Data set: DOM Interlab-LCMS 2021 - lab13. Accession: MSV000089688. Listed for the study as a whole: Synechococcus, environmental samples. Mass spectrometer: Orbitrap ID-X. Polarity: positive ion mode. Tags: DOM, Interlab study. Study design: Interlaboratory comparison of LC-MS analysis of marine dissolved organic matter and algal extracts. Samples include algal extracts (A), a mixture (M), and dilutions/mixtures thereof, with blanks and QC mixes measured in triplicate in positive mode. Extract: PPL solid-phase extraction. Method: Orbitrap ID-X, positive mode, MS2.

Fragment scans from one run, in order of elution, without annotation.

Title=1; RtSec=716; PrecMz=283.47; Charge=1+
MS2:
(251.41,999)
(195.37,625)
(111.15,583)
(195.30,523)
(269.44,506)
(223.39,283)
(95.18,256)
(121.22,208)
(283.47,206)
(81.15,173)
(83.13,165)
(107.19,157)
(93.16,151)
(177.34,150)
(57.13,144)
(205.36,124)
(85.11,71)
$$$$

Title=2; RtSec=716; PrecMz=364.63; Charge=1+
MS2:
(229.37,999)
(230.37,111)
(259.41,97)
(125.22,87)
(97.20,68)
(203.33,43)
(89.15,35)
(107.19,30)
(173.54,28)
(333.54,28)
(199.33,25)
(95.18,23)
(135.21,21)
$$$$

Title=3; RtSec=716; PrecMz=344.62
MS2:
(295.52,999)
(109.21,734)
(249.47,625)
(135.25,600)
(95.18,545)
(231.44,421)
(81.15,409)
(149.28,408)
(277.49,388)
(121.22,277)
(173.54,276)
(123.24,252)
(263.37,238)
(327.58,226)
(107.19,206)
(69.14,194)
(344.67,172)
$$$$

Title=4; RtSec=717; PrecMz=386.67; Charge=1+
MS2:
(319.54,999)
(337.57,595)
(95.18,540)
(109.21,494)
(305.51,407)
(301.51,397)
(81.15,364)
(386.62,361)
(121.22,359)
(291.52,354)
(369.63,322)
(199.31,316)
(133.23,296)
(337.54,282)
(137.23,275)
(123.20,274)
(386.76,143)
$$$$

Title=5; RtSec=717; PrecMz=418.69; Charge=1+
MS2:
(201.31,999)
(139.21,861)
(167.24,772)
(173.54,771)
(111.15,593)
(401.61,556)
(109.21,486)
(129.18,479)
(81.15,411)
(95.18,400)
(337.54,397)
(171.27,365)
(369.59,360)
(93.16,342)
(319.54,341)
(129.22,321)
(418.68,300)
(149.17,278)
$$$$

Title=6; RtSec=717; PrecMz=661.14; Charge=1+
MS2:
(89.15,999)
(661.14,699)
(133.22,629)
(173.54,603)
(644.10,400)
(177.29,231)
(645.11,176)
(85.19,170)
(273.51,119)
(87.13,110)
(229.44,86)
(147.23,82)
(119.20,79)
(625.95,79)
(121.22,77)
(107.19,74)
(660.98,73)
(90.15,72)
(554.42,71)
(95.18,70)
(221.36,70)
(556.45,67)
$$$$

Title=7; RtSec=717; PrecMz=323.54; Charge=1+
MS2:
(221.37,999)
(291.48,818)
(273.46,410)
(111.15,238)
(81.15,229)
(163.27,222)
(95.18,221)
(181.30,220)
(323.54,173)
(305.51,169)
(107.19,168)
(191.30,166)
(109.21,156)
(121.22,153)
(119.20,153)
(227.35,152)
$$$$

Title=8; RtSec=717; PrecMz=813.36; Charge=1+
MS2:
(313.58,999)
(314.59,763)
(553.06,525)
(552.05,258)
(554.06,186)
(540.83,142)
(239.47,117)
(315.59,110)
(173.54,107)
(541.83,64)
(539.82,60)
(95.18,48)
(109.21,43)
(123.24,42)
(240.48,39)
(780.13,30)
(331.61,26)
(646.73,26)
(803.94,25)
(379.42,24)
(389.53,24)
(762.51,24)
$$$$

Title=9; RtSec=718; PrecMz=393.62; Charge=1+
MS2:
(393.61,999)
(393.65,896)
(361.56,186)
(195.32,184)
(107.19,168)
(163.27,163)
(133.23,162)
(343.53,149)
(217.34,149)
(393.59,146)
(95.18,144)
(353.52,143)
(123.20,139)
(163.24,136)
(93.16,132)
(109.21,125)
(135.25,125)
(393.68,71)
$$$$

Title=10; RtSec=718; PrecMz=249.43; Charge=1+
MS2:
(249.43,999)
(193.31,322)
(93.16,304)
(95.18,243)
(121.22,235)
(203.38,222)
(81.15,218)
(221.41,190)
(85.04,189)
(57.13,157)
(133.23,138)
(147.26,137)
(119.20,136)
(105.17,134)
(137.23,132)
(107.19,130)
(249.40,111)
(126.11,111)
(144.14,69)
(103.07,59)
(241.85,43)
(146.85,41)
$$$$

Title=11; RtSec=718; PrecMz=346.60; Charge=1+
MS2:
(251.45,999)
(201.36,472)
(219.39,451)
(297.50,316)
(95.18,280)
(81.15,226)
(121.22,211)
(135.25,205)
(265.44,192)
(109.21,170)
(247.41,163)
(203.38,158)
(67.12,152)
(221.41,144)
(283.47,137)
(253.47,121)
$$$$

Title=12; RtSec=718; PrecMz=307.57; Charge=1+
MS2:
(95.18,999)
(81.15,902)
(69.14,865)
(109.21,865)
(107.19,614)
(83.17,601)
(123.24,594)
(135.25,482)
(149.28,474)
(121.22,457)
(207.42,443)
(307.53,415)
(97.20,392)
(289.54,331)
(261.52,323)
(137.27,320)
(99.08,208)
(73.10,145)
$$$$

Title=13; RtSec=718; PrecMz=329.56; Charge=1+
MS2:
(281.49,999)
(251.45,770)
(95.18,755)
(201.36,649)
(81.15,537)
(219.39,454)
(253.47,421)
(67.12,396)
(121.22,395)
(135.25,383)
(109.21,371)
(265.44,305)
(247.41,278)
(203.38,251)
(123.24,207)
(119.20,196)
$$$$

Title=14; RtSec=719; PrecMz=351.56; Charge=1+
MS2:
(351.56,999)
(351.60,105)
(69.14,49)
(319.54,48)
(221.34,46)
(95.18,42)
(301.51,39)
(121.22,37)
(333.57,36)
(81.15,35)
(173.55,32)
(107.19,31)
(263.40,28)
(319.51,27)
(105.17,26)
(173.54,26)
$$$$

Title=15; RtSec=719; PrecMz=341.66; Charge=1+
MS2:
(69.14,999)
(83.17,879)
(97.20,796)
(111.23,647)
(71.16,576)
(85.19,396)
(125.26,227)
(301.48,189)
(81.15,143)
(95.18,139)
(341.55,129)
(341.51,126)
(173.54,119)
(63.09,97)
(109.21,93)
(107.19,85)
(67.12,84)
(301.37,28)
$$$$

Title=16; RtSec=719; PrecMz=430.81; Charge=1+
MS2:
(311.60,999)
(430.82,481)
(312.61,175)
(317.56,92)
(95.18,63)
(399.61,57)
(381.64,53)
(345.58,46)
(109.21,44)
(121.22,43)
(81.15,41)
(363.61,41)
(107.19,38)
(413.64,37)
(183.25,35)
(119.20,31)
(125.22,31)
(430.69,28)
(430.84,27)
$$$$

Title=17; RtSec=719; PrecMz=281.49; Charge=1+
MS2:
(249.43,999)
(281.49,618)
(95.18,353)
(109.21,262)
(253.47,241)
(221.41,215)
(81.15,214)
(121.22,185)
(203.38,175)
(263.46,158)
(173.55,155)
(67.12,153)
(93.16,145)
(133.23,141)
(57.09,132)
(147.26,130)
$$$$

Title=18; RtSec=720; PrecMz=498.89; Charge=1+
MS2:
(173.33,999)
(481.85,490)
(498.75,421)
(498.95,401)
(115.23,334)
(89.15,301)
(283.45,283)
(117.21,282)
(81.15,245)
(498.78,242)
(481.77,235)
(121.22,232)
(270.55,223)
(109.21,218)
(481.74,215)
(133.23,204)
(147.26,196)
(95.18,195)
(107.19,185)
(123.24,182)
(133.22,180)
(157.26,160)
$$$$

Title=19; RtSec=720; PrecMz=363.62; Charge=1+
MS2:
(363.61,999)
(189.30,936)
(203.33,863)
(204.33,811)
(190.30,772)
(83.17,709)
(322.53,649)
(235.44,617)
(95.18,597)
(97.20,574)
(299.55,567)
(363.58,560)
(125.22,519)
(217.41,503)
(69.14,481)
(81.15,453)
$$$$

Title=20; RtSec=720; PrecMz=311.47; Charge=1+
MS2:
(135.18,999)
(161.26,570)
(261.44,165)
(311.47,160)
(95.18,101)
(109.21,95)
(279.47,93)
(121.22,79)
(81.15,74)
(69.14,73)
(107.19,68)
(311.51,67)
(251.39,61)
(123.24,55)
(133.23,51)
(135.25,49)
(293.50,47)
(136.18,30)
(146.85,21)
$$$$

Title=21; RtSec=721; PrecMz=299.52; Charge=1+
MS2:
(249.43,999)
(267.46,243)
(221.41,174)
(203.38,130)
(231.40,115)
(285.49,79)
(147.26,76)
(213.38,63)
(95.18,58)
(151.26,55)
(250.44,51)
(109.21,51)
(69.14,49)
(133.23,48)
(281.49,47)
(81.15,45)
$$$$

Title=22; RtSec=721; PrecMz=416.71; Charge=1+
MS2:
(335.55,999)
(317.53,513)
(367.61,450)
(289.50,417)
(349.58,297)
(336.56,172)
(135.25,127)
(121.22,124)
(416.80,119)
(109.21,109)
(95.18,104)
(81.15,99)
(193.31,94)
(318.53,89)
(299.50,88)
(149.28,84)
(290.51,77)
(416.66,56)
(399.67,47)
$$$$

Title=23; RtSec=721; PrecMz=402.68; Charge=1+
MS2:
(321.52,999)
(303.50,754)
(293.50,489)
(335.55,330)
(275.47,223)
(322.53,189)
(353.58,172)
(304.50,150)
(95.18,89)
(294.51,82)
(109.21,77)
(265.48,75)
(307.53,73)
(137.23,68)
(81.15,67)
(336.56,65)
(402.67,33)
$$$$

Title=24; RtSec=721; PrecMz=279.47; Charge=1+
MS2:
(247.41,999)
(145.24,240)
(201.36,222)
(159.27,202)
(279.37,176)
(191.30,138)
(219.27,84)
(219.39,70)
(205.33,66)
(279.47,59)
(163.27,40)
(131.22,39)
(248.42,38)
(119.20,28)
(173.30,27)
(69.14,22)
(133.23,21)
$$$$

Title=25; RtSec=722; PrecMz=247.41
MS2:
(247.41,999)
(145.25,630)
(159.27,605)
(201.36,557)
(191.30,297)
(131.22,180)
(163.27,165)
(205.33,161)
(219.39,146)
(119.20,111)
(173.30,106)
(247.49,101)
(117.19,88)
(247.38,88)
(133.23,86)
(121.22,84)
(175.98,30)
(109.06,29)
(111.12,28)
(217.16,27)
(125.10,27)
(91.96,25)
$$$$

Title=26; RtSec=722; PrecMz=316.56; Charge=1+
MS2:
(249.43,999)
(267.46,326)
(285.49,180)
(221.41,165)
(203.38,153)
(281.49,123)
(316.61,102)
(250.44,101)
(299.52,87)
(231.40,86)
(133.23,59)
(109.21,59)
(147.26,55)
(81.15,50)
(137.23,50)
(121.22,43)
$$$$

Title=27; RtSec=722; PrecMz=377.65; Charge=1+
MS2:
(377.64,999)
(263.50,759)
(245.47,626)
(95.18,575)
(109.21,554)
(81.15,514)
(97.20,497)
(83.17,490)
(69.14,464)
(377.60,426)
(299.55,399)
(71.16,313)
(121.22,288)
(123.24,287)
(133.23,278)
(67.12,241)
$$$$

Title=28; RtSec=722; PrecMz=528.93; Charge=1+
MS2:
(89.15,999)
(133.22,702)
(511.89,539)
(528.93,339)
(512.90,290)
(528.99,242)
(177.29,230)
(85.19,187)
(71.16,184)
(528.82,133)
(371.60,129)
(173.55,128)
(229.44,126)
(273.51,96)
(254.39,90)
(511.78,86)
(270.55,75)
(528.79,75)
(173.54,67)
(327.53,65)
(221.36,65)
(285.49,65)
$$$$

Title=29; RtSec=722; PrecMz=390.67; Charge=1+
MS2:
(149.17,999)
(171.31,784)
(185.30,453)
(157.28,400)
(155.22,372)
(203.33,302)
(390.62,276)
(231.39,234)
(125.22,227)
(127.20,226)
(121.22,216)
(69.14,214)
(95.18,204)
(143.21,189)
(359.58,185)
(153.28,182)
(111.19,179)
(390.65,125)
(146.85,102)
$$$$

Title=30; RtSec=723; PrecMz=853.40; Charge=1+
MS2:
(593.09,999)
(592.09,950)
(313.58,659)
(353.62,299)
(279.51,203)
(314.59,161)
(183.32,138)
(173.54,120)
(354.62,119)
(251.49,91)
(153.28,76)
(95.18,75)
(539.82,71)
(280.51,59)
(109.21,57)
(169.33,38)
(853.28,38)
(123.24,36)
(243.45,35)
(107.19,34)
(540.83,31)
(580.86,29)
$$$$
